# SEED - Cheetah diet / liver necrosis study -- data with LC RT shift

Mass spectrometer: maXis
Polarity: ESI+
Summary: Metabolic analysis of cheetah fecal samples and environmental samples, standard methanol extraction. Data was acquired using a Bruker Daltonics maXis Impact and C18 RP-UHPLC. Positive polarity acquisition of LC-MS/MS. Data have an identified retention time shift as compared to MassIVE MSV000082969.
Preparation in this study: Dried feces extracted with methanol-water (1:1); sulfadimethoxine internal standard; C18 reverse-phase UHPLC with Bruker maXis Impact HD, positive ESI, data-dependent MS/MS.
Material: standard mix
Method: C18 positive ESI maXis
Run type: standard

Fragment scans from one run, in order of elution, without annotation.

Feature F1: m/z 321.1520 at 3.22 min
m/z|RelativeIntensity
158.9276|53
303.1423|1000
304.1460|105
321.1522|412

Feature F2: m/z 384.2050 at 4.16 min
m/z|RelativeIntensity
89.0586|75
207.0535|83
337.6710|62
381.6966|167
384.2042|1000

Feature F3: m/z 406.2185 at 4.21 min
m/z|RelativeIntensity
89.0588|64
133.0850|53
163.0310|73
177.1108|53
181.0360|57
233.0690|78
277.0976|46
278.0940|47
403.2106|70
403.7076|93
406.2157|1000

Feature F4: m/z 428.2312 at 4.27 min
m/z|RelativeIntensity
89.0610|33
133.0865|39
152.0574|36
177.1120|34
220.9161|34
233.0722|46
240.1136|43
249.1163|34
251.0846|53
403.2138|29
425.2206|171
425.7267|74
428.2296|1000

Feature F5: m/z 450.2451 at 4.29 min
m/z|RelativeIntensity
133.0852|23
221.0910|19
303.1451|22
321.1251|25
425.2194|45
447.2357|125
447.7389|95
450.2443|1000

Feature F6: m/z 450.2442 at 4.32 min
m/z|RelativeIntensity
89.0608|66
206.9300|48
277.1021|47
291.9571|41
425.2139|49
447.2332|147
447.7412|116
450.2445|1000

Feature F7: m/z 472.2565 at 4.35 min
m/z|RelativeIntensity
89.0607|24
133.0866|35
177.1117|23
233.0713|17
277.0983|17
469.2481|140
469.7523|76
470.2553|29
472.2571|1000

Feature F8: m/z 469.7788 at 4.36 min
m/z|RelativeIntensity
89.0610|822
133.0849|1000
145.0171|421
214.9229|388
233.0739|556
240.1062|425
251.0785|402
277.0939|467

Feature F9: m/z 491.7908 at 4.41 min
m/z|RelativeIntensity
89.0578|389
133.0869|1000
144.0752|495
469.2368|480

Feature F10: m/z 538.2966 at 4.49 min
m/z|RelativeIntensity
89.0613|32
133.0902|46
166.0931|23
221.1398|22
535.2897|35
535.7927|84
538.2960|1000

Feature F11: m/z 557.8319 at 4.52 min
m/z|RelativeIntensity
89.0590|472
133.0864|1000
177.1142|314

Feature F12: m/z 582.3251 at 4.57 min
m/z|RelativeIntensity
73.0295|42
73.0639|30
89.0573|71
102.0672|52
124.0780|37
133.0868|149
144.0776|52
146.0919|26
155.0994|31
177.1112|43
579.3073|52
579.8149|56
582.3217|1000

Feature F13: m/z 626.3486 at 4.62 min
m/z|RelativeIntensity
133.0867|42
541.0054|63
622.0329|24
623.0334|581
623.3430|69
623.8497|46
624.0383|208
626.3494|1000

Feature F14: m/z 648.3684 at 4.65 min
m/z|RelativeIntensity
89.0613|27
133.0887|46
144.0800|19
166.0898|15
177.1135|43
188.1043|17
645.3605|35
645.8640|26
646.3763|20
648.3681|1000

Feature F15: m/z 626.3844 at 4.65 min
m/z|RelativeIntensity
89.0602|98
102.0695|50
133.0869|147
541.0186|100
623.0395|1000
624.0447|299

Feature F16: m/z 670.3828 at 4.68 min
m/z|RelativeIntensity
89.0565|36
133.0898|31
144.0779|24
419.2309|26
471.0786|24
667.3696|50
667.8780|29
670.3817|1000

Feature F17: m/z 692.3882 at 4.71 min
m/z|RelativeIntensity
89.0606|49
133.0839|73
177.1131|46
689.3791|102
689.8853|44
692.3873|1000

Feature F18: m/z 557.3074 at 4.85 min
m/z|RelativeIntensity
80.0539|91
89.0584|306
102.0668|96
124.0809|107
133.0859|398
144.0779|160
166.0895|93
177.1118|139
178.1185|52
188.1010|103
199.0954|76
277.1033|62
309.1935|56
365.1445|54
393.2073|54
481.2634|79
555.3010|430
555.6362|283
557.3070|1000

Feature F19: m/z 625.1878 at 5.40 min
m/z|RelativeIntensity
89.0595|59
133.0852|80
177.1121|47
477.9889|56
540.0068|138
558.0195|45
622.0281|1000
623.0319|256

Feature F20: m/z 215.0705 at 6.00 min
m/z|RelativeIntensity
103.0068|65
121.0156|46
156.0815|99
168.0819|42
169.0874|46
184.1125|882
185.1154|165
212.1070|1000
213.1105|152

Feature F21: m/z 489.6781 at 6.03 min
m/z|RelativeIntensity
268.0975|429
269.1013|71
276.0917|43
298.0769|44
305.0813|90
314.0869|280
316.0875|57
319.0974|201
328.1024|496
329.1058|59
333.1129|467
334.1102|57
342.1173|1000
343.1200|115
388.1054|67
489.6780|89

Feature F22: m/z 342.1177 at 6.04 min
m/z|RelativeIntensity
145.0158|49
212.1087|102
240.0676|108
258.0815|84
268.0974|1000
269.0996|135
276.0928|82
280.0616|127
286.1073|50
294.1067|50
298.0749|117
305.0840|66
314.0839|61
316.0861|188
319.0981|75
328.1028|119
333.1114|72
334.0972|126
342.1161|66

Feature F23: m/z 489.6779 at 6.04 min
m/z|RelativeIntensity
258.0792|43
268.0978|505
269.0998|65
276.0915|44
298.0784|45
305.0796|85
314.0865|366
316.0873|52
319.0984|209
328.1012|452
333.1124|525
334.1129|97
342.1178|1000
343.1219|99
370.0954|55
388.1061|126
489.6783|87

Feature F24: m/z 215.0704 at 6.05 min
m/z|RelativeIntensity
84.9611|49
103.0059|142
156.0803|58
184.1120|1000
185.1166|83
196.1168|56
212.1076|927
213.1126|125

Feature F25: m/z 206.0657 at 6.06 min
m/z|RelativeIntensity
84.9606|157
184.1125|1000
185.1148|140
196.1130|125

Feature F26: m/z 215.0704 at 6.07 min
m/z|RelativeIntensity
74.9311|93
84.9598|151
90.9045|146
131.9308|121
156.0807|207
184.1124|1000
185.1166|163
212.1070|850
213.1094|169

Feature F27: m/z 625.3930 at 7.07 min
m/z|RelativeIntensity
393.9723|55
477.9918|60
540.0079|124
622.0290|1000
623.0346|260
625.3939|70

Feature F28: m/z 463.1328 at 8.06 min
m/z|RelativeIntensity
73.0451|47
149.0446|146
167.0547|48
207.0314|325
208.0332|83
209.0298|49
223.0644|568
224.0658|133
225.0436|766
226.0420|177
227.0399|97
267.0009|110
281.0521|533
282.0532|98
283.0486|106
285.0111|201
299.0616|1000
300.0627|274
301.0622|176
355.0717|64
356.0692|57

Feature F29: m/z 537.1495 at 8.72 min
m/z|RelativeIntensity
73.0480|122
91.0570|118
168.0610|47
207.0352|100
223.0619|569
224.0630|70
225.0442|334
226.0503|80
227.0264|59
256.2613|70
266.9992|164
267.9958|102
268.9859|44
281.0500|267
281.2918|44
282.0531|52
282.2789|167
283.0447|45
285.0092|569
286.0146|161
287.0075|94
297.0832|56
299.0614|406
300.0705|90
301.0534|57
341.0256|40
355.0705|1000
356.0699|437
357.0680|123
359.0326|70
371.1009|120
372.1043|49

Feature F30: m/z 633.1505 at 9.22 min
m/z|RelativeIntensity
73.0471|9
207.0356|13
223.0607|15
225.0574|35
226.0379|10
226.0622|13
266.9980|9
268.9952|21
282.0578|11
285.0106|11
287.0073|20
288.0070|8
299.0664|13
300.0661|20
301.0631|20
355.0680|44
356.0670|41
357.0681|60
358.0638|26
361.0242|20
362.0280|8
373.1004|15
431.0864|18
475.2016|9
633.1501|1000

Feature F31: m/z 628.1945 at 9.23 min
m/z|RelativeIntensity
73.0468|90
149.0469|80
167.0547|41
207.0312|54
223.0640|409
224.0660|105
225.0434|223
226.0430|47
267.0000|230
268.0019|51
281.0521|215
282.0506|62
285.0083|239
286.0090|98
287.0049|57
297.0801|78
299.0622|383
300.0608|110
301.0607|60
341.0185|123
355.0698|1000
356.0723|358
357.0699|230
359.0320|162
360.0318|49
361.0286|54
371.1022|137
372.1039|51
373.0934|68
429.0923|108
430.0874|52

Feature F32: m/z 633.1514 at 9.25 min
m/z|RelativeIntensity
73.0472|14
223.0650|12
224.0639|16
225.0585|12
227.0523|8
270.9913|7
282.0526|8
283.0522|11
285.0115|28
286.0094|7
287.0051|14
299.0665|14
300.0630|18
301.0588|23
303.0602|9
343.0226|8
355.0709|26
356.0785|16
357.0684|54
359.0363|12
359.0657|10
360.0348|25
361.0208|21
373.0975|14
374.1026|14
633.1511|1000

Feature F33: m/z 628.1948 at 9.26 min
m/z|RelativeIntensity
73.0474|79
121.0142|59
137.0096|58
167.0579|68
207.0312|122
223.0633|453
224.0634|146
225.0449|176
226.0400|62
227.0411|42
267.0007|165
267.9985|50
268.9786|58
281.0545|142
285.0118|383
286.0101|115
287.0099|72
297.0795|64
299.0616|330
300.0614|105
301.0591|74
341.0185|110
342.0179|42
355.0723|1000
356.0703|305
357.0679|178
359.0290|204
371.0986|187
373.0799|54
392.3085|54
429.0845|100

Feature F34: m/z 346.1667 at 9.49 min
m/z|RelativeIntensity
95.0856|59
109.0998|143
123.1173|211
137.1340|83
166.9833|95
167.9936|1000
168.9972|91
169.9886|122
208.0261|156
234.0396|80
346.1656|106

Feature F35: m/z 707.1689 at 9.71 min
m/z|RelativeIntensity
150.0449|8
167.0582|14
223.0676|15
224.0680|12
225.0507|10
227.0416|8
268.9955|15
281.0475|20
282.0526|11
283.0507|23
285.0082|13
286.0107|11
299.0638|27
300.0682|9
301.0646|15
341.0132|8
342.0140|9
343.0194|8
355.0714|58
356.0744|43
357.0718|51
358.0710|15
360.0312|10
361.0274|18
371.1006|15
373.1018|18
429.0884|16
430.0898|9
431.0906|17
707.1686|1000

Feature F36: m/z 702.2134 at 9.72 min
m/z|RelativeIntensity
73.0474|43
149.0452|106
167.0563|103
207.0291|71
223.0638|345
224.0618|85
225.0436|182
267.0030|103
281.0549|194
285.0089|293
286.0089|62
297.0846|145
299.0619|554
300.0614|120
301.0596|41
303.0239|58
341.0204|203
342.0214|57
355.0704|1000
356.0680|274
357.0749|159
359.0286|397
360.0275|72
361.0251|42
371.0995|151
372.1001|96
373.0942|104
429.0879|218
431.0784|68
445.1164|71
446.1250|85

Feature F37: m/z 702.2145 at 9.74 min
m/z|RelativeIntensity
223.0666|393
224.0625|118
225.0433|141
266.9993|252
281.0487|204
285.0095|370
297.0802|128
299.0606|372
300.0644|213
301.0616|77
341.0176|243
343.0107|72
355.0710|1000
356.0748|385
357.0698|342
359.0290|398
361.0173|115
371.1021|164
372.1015|123
429.0907|390
430.0942|117

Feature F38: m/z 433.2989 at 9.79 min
m/z|RelativeIntensity
80.9418|55
164.9857|617
166.9831|71
179.0011|988
180.0018|138
180.9810|421
181.9818|97
182.9979|101
194.9975|1000
195.9955|154
196.9754|240
197.0114|749
197.9748|77
198.0089|168
198.9896|318
201.0018|58
210.9917|254
213.0082|448
214.0068|198
214.9860|458
215.9887|109
216.9852|58
229.0020|591
230.0023|108
231.0018|100
247.0120|199
248.0138|63
249.0773|137
263.0992|93
265.0757|82
267.0889|268
281.1087|219
282.1082|63
283.0865|90
297.1056|55
433.3034|124

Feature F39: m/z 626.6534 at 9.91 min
m/z|RelativeIntensity
190.9038|108
291.9333|65
310.3031|54
393.9697|85
394.9789|86
455.3077|53
540.0034|84
542.0115|65
623.0311|1000
624.0353|760
625.0474|68

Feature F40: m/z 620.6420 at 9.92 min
m/z|RelativeIntensity
289.9430|62
290.9305|78
309.9471|46
329.9565|41
331.9568|106
351.9614|96
353.9557|59
393.9714|223
395.9680|43
413.9773|121
415.9716|151
455.9874|214
457.9848|74
475.9956|214
477.9915|378
478.9931|44
540.0076|1000
541.0102|118
558.0189|278
